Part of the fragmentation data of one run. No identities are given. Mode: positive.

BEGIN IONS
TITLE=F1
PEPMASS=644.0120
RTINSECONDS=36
80.951 8
182.934 10
234.003 7
266.864 10
296.909 5
314.929 5
319.941 11
334.916 7
362.946 6
365.936 9
366.939 5
392.753 6
393.003 6
424.397 6
445.091 6
480.921 7
484.041 5
490.496 6
493.050 8
504.765 4
518.782 5
577.838 4
581.998 6
599.919 5
614.546 5
634.664 4
642.002 7
644.010 100
END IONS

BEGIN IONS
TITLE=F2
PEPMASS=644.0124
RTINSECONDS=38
115.020 12
247.971 14
260.811 4
268.801 5
268.961 6
283.002 7
291.022 7
300.990 7
318.943 13
320.889 6
320.979 12
371.878 6
435.861 7
497.897 8
516.877 7
524.925 5
534.850 4
542.899 7
550.878 6
572.769 5
622.011 7
622.041 5
631.253 6
633.777 6
644.019 100
END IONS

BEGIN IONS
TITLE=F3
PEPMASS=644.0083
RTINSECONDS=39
82.946 5
258.849 8
272.936 6
276.057 5
282.963 7
293.056 8
294.961 5
307.972 11
352.654 10
356.864 5
366.905 6
382.866 6
420.896 8
422.935 5
437.004 8
476.014 6
482.993 6
509.904 9
546.927 6
565.894 6
583.762 7
610.902 6
644.007 100
END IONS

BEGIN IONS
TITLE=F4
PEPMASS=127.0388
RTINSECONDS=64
82.066 5
84.958 18
102.973 8
109.025 5
120.981 6
127.039 100
END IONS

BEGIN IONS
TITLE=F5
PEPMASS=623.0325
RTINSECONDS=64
125.991 17
210.919 12
212.915 19
225.933 13
228.911 20
229.920 15
243.941 43
244.926 19
245.937 69
246.923 48
247.933 31
265.946 13
267.944 20
269.939 23
274.932 24
285.953 17
287.947 37
288.931 15
289.942 27
290.929 23
309.954 12
311.948 15
329.959 18
331.956 33
349.963 12
351.962 39
393.972 66
413.977 27
415.971 21
455.987 27
457.984 13
475.995 43
477.990 38
540.006 88
558.016 32
623.034 100
END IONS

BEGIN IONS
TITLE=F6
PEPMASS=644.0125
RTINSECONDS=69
158.994 6
177.988 10
215.062 6
220.024 6
233.115 8
245.937 7
280.922 11
289.961 6
301.782 8
302.909 11
320.945 6
374.915 6
392.934 11
407.071 16
407.961 6
408.073 6
416.986 10
429.258 8
459.307 6
460.426 8
518.286 11
578.650 4
596.790 7
640.985 7
644.008 100
END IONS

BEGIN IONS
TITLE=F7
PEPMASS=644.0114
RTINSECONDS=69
167.998 8
211.145 8
238.885 7
282.033 8
331.211 8
336.910 12
357.997 7
360.000 8
387.857 8
426.755 6
428.485 7
466.965 9
467.096 7
467.420 8
477.887 6
485.185 5
486.376 6
495.527 7
518.631 9
530.050 6
532.724 6
555.133 6
559.119 7
601.034 4
644.012 100
END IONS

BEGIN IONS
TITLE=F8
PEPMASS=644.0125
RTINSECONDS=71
80.946 7
90.979 12
132.932 11
132.985 9
229.956 11
248.862 11
254.972 10
324.961 7
330.971 6
382.040 6
403.869 7
432.943 9
435.338 6
476.000 9
489.993 8
540.018 6
570.897 6
602.045 5
622.037 4
644.006 100
END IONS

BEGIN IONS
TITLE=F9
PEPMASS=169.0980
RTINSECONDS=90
84.960 6
86.964 10
88.954 8
98.059 8
100.000 10
112.073 9
112.968 8
114.086 11
126.080 9
130.002 19
134.010 13
136.996 8
140.148 5
142.988 12
147.992 5
150.080 10
152.030 10
160.078 12
169.098 100
END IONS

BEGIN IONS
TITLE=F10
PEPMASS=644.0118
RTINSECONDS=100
172.891 8
189.005 12
202.070 5
204.982 12
288.908 7
289.849 7
310.918 7
343.762 5
409.046 9
422.911 6
442.753 5
459.865 10
477.912 15
486.776 10
487.112 8
489.941 9
504.405 7
526.918 6
540.496 7
546.012 6
551.222 6
606.717 6
613.734 8
622.026 5
644.012 100
END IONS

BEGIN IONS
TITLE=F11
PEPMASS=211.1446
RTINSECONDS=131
86.097 8
114.089 5
117.092 6
125.988 13
127.090 7
135.995 9
138.130 6
154.076 13
155.159 10
162.005 5
183.150 6
185.013 6
186.970 7
203.027 5
205.037 6
211.146 100
END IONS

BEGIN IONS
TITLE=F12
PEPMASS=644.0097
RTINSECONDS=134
148.896 5
189.005 8
199.003 12
210.907 17
241.125 13
266.832 7
297.991 10
317.951 10
320.989 11
324.921 12
327.932 9
353.014 5
368.823 9
368.905 11
399.932 10
406.831 14
435.158 6
446.821 5
486.835 6
501.920 11
508.872 11
512.922 9
521.256 7
522.699 6
526.899 6
563.751 7
590.108 7
602.014 22
644.009 100
END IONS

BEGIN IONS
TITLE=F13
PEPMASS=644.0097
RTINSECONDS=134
136.062 4
190.040 5
202.962 9
202.984 11
209.923 5
214.981 4
238.916 6
238.990 6
279.068 4
288.877 4
311.051 5
320.799 4
320.891 4
326.912 5
342.957 7
367.393 8
376.849 7
404.964 5
409.935 4
427.009 6
445.958 4
456.080 6
456.219 4
489.482 5
492.948 4
511.965 8
516.980 4
524.015 7
529.243 4
531.272 5
542.019 7
549.772 7
602.032 4
622.029 5
624.892 6
644.013 100
END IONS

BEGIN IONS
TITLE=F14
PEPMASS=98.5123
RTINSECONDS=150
87.003 57
96.008 100
98.512 31
END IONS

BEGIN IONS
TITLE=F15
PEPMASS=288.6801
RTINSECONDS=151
86.085 9
86.099 13
110.070 100
116.070 60
121.093 10
125.103 11
138.065 21
155.094 14
156.982 10
171.100 13
176.978 10
177.009 11
178.132 26
183.158 25
185.032 9
199.046 8
202.994 10
214.964 11
215.024 24
223.159 33
229.126 13
230.999 11
234.132 14
244.052 11
251.152 73
253.051 8
253.160 17
256.090 10
260.051 6
264.999 13
287.133 9
END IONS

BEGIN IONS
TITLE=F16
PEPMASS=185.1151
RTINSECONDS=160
75.030 6
90.947 10
97.049 6
99.015 9
100.990 5
115.999 5
127.093 8
128.992 6
135.004 6
143.058 9
143.997 14
145.957 6
161.966 4
163.116 11
164.118 6
165.134 7
166.091 11
171.006 6
175.078 7
180.026 11
181.118 8
185.116 100
END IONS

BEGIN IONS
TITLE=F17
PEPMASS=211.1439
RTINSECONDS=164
84.952 22
86.091 23
111.046 21
112.078 29
123.083 25
138.127 100
149.933 23
150.967 19
154.076 36
155.154 25
165.078 33
167.021 21
192.096 30
195.135 31
END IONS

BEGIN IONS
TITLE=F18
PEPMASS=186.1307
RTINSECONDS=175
75.028 18
79.021 8
79.051 9
84.957 9
96.993 12
107.052 28
108.051 8
115.063 11
123.119 9
126.059 10
127.015 15
127.091 9
128.019 12
129.069 16
133.976 8
136.049 15
138.066 10
140.106 12
143.999 32
145.105 20
146.108 11
152.953 9
157.060 8
162.010 40
163.042 12
163.118 100
164.117 13
165.002 16
165.116 10
175.048 10
175.212 11
180.011 13
181.127 55
END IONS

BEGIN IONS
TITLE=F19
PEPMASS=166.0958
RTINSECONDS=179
84.959 43
102.971 8
119.017 16
120.078 21
124.087 26
125.091 8
131.048 7
143.991 13
149.067 10
161.009 15
166.097 100
END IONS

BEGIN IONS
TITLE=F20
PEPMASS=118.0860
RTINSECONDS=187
96.999 5
118.087 100
END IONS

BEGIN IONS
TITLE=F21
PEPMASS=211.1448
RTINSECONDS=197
79.044 6
86.095 3
98.060 11
109.073 3
112.026 5
112.991 4
114.093 3
129.985 5
141.030 4
155.157 4
166.119 6
168.109 6
171.001 6
175.111 4
183.145 7
188.975 5
189.081 4
189.996 8
211.143 100
END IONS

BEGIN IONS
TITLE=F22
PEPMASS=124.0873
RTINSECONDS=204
83.059 10
84.047 6
84.960 17
102.969 5
106.071 7
112.038 8
120.984 8
124.089 100
END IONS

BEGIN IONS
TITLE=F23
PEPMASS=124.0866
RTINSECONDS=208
84.959 11
104.057 7
106.074 5
113.965 9
124.084 100
END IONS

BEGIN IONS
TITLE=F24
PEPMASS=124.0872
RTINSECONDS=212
78.986 9
80.055 9
83.059 7
84.947 7
106.069 9
107.059 6
124.089 100
END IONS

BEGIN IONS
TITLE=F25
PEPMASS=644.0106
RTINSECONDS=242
210.895 5
226.939 9
280.851 7
286.895 10
288.076 12
294.878 14
294.930 12
311.952 5
312.958 9
331.905 10
363.192 16
382.852 6
394.691 6
394.909 6
427.959 9
452.985 10
468.841 9
468.957 11
473.802 11
484.885 7
485.960 9
487.857 6
497.891 8
498.701 8
502.753 11
515.840 8
515.916 7
523.002 10
541.984 10
543.050 8
580.839 7
585.013 7
593.913 13
609.001 6
624.845 8
644.012 100
END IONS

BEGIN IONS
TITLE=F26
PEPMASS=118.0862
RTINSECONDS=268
107.519 9
118.084 100
END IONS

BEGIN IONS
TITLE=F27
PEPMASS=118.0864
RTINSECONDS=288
79.017 12
118.086 100
END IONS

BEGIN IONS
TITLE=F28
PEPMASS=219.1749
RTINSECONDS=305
74.933 12
81.061 9
94.066 7
115.998 5
134.102 7
148.087 9
156.103 13
162.005 5
172.943 6
173.097 6
176.963 7
179.067 10
195.031 9
200.135 21
200.877 4
202.980 13
212.993 15
219.177 100
END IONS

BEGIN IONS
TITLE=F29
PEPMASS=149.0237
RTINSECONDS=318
105.036 9
121.031 7
127.045 10
149.026 100
END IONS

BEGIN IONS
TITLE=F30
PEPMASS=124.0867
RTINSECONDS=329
83.060 8
124.087 100
END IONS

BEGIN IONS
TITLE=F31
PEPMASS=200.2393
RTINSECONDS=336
100.012 7
125.070 12
131.966 5
133.077 10
134.014 9
140.047 9
159.024 15
164.929 11
180.025 9
200.240 100
END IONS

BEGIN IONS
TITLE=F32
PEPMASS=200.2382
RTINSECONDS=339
109.069 7
155.064 8
155.970 6
164.915 7
173.070 6
183.101 7
192.982 12
200.240 100
END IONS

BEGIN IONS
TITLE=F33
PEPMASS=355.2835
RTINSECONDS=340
86.101 6
95.012 10
95.085 8
116.057 11
128.987 8
149.082 8
163.132 6
230.137 13
241.985 8
294.084 11
305.124 9
309.222 4
313.294 8
316.156 7
355.283 100
END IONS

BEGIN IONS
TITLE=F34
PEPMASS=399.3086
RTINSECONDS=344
80.954 9
187.049 4
195.084 7
196.867 4
198.858 8
244.998 6
254.925 4
273.011 6
276.963 3
294.144 11
311.275 4
336.897 6
339.193 6
357.008 6
357.172 3
357.246 4
381.051 6
399.308 100
END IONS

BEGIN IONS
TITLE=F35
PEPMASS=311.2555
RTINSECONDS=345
91.053 8
149.012 9
192.058 13
227.977 8
258.966 5
273.968 5
276.121 10
277.215 7
307.028 12
307.189 8
311.257 100
END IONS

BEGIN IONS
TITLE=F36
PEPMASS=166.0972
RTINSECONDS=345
82.942 5
84.960 28
102.970 7
107.063 7
120.083 42
123.089 7
124.087 29
125.069 15
125.088 10
125.984 7
126.067 7
132.069 6
143.992 7
148.095 7
149.088 8
166.100 100
END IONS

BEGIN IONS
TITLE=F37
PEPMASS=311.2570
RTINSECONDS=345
80.948 7
114.921 7
115.036 9
134.011 8
205.964 8
268.814 8
269.196 10
272.163 12
288.101 8
311.255 100
END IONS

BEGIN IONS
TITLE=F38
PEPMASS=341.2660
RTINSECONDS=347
82.947 12
133.923 9
173.130 14
191.079 9
199.168 7
201.931 9
217.071 6
257.196 8
261.119 11
297.340 10
299.230 5
300.024 11
301.110 10
321.150 7
339.213 7
341.268 100
END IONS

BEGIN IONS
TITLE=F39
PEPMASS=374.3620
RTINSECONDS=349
87.915 3
88.078 10
104.069 4
118.088 11
164.935 5
248.164 3
258.840 3
266.862 4
299.122 5
302.948 3
306.143 6
308.336 6
316.118 3
326.057 5
326.340 11
327.349 5
331.215 3
338.004 5
354.325 4
356.355 4
374.362 100
END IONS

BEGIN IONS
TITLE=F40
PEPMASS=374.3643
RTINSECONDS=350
88.075 3
122.083 3
127.145 2
175.051 3
189.164 4
197.844 3
219.104 3
222.987 2
230.023 4
267.213 3
302.894 2
302.963 3
326.334 11
327.347 6
337.021 3
338.943 3
374.363 100
END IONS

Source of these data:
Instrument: maXis 4G
Study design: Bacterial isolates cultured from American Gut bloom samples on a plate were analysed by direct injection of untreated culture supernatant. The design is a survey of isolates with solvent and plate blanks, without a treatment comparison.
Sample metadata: method: direct injection, maXis 4G; run type: blank
Title: AMG Bloom Attack untreated supernatant
Repository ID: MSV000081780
